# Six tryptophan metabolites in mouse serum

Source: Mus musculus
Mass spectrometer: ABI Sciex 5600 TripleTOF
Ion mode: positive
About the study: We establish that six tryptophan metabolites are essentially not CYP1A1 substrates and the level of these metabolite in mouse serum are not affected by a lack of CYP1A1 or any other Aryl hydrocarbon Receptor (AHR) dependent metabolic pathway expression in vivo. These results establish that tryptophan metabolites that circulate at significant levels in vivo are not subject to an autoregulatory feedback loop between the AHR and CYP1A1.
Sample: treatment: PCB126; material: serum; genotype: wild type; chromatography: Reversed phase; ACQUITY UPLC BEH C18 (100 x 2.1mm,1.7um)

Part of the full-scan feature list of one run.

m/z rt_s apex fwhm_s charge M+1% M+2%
487.2989 1143 1.2e3 33 - - -
761.5847 1143 1.1e3 33 - - -
309.1314 1143 1.1e3 105 - - -
415.2506 1143 9.6e2 14 - - -
446.3704 1143 9.3e2 21 - - -
410.2118 1143 7.8e2 14 - - -
374.3275 1143 6.5e2 14 - - -
217.1050 1143 6.4e2 50 - - -
898.5710 1143 5.9e2 14 - - -
589.9089 1143 5.5e2 10 - - -
589.4080 1145 1.9e3 12 - - -
198.1265 1145 1.8e3 10 - - -
780.0707 1145 1.7e3 19 - - -
817.5714 1145 1.3e3 14 - - -
902.5394 1145 1.1e3 21 - - -
509.2777 1145 9.7e2 24 - - -
883.5845 1145 8.3e2 31 - - -
801.5883 1145 7.9e2 17 - - -
247.2428 1145 6.0e2 10 - - -
554.2879 1145 4.7e2 26 - - -
184.9860 1145 4.1e2 19 - - -
645.3051 1145 4.1e2 19 - - -
411.7640 1148 1.4e3 40 - - -
904.4732 1148 1.3e3 14 - - -
250.1767 1148 1.1e3 24 - - -
524.3686 1148 7.9e2 10 - - -
731.6051 1150 1.3e3 14 - - -
213.1095 1150 1.2e3 38 - - -
359.2007 1150 9.1e2 24 - - -
398.2573 1150 6.9e2 24 - - -
251.2367 1150 5.5e2 12 - - -
443.3336 1150 3.9e2 19 - - -
269.2470 1152 9.7e2 14 - - -
414.7707 1152 5.7e2 14 - - -
184.0574 1152 4.4e2 12 - - -
173.0777 1152 3.1e2 12 - - -
408.3078 1155 1.8e3 14 1 23 -
105.9520 1155 2.7e2 10 - - -
138.9712 1155 2.7e2 19 - - -
285.1307 1157 5.1e2 36 - - -
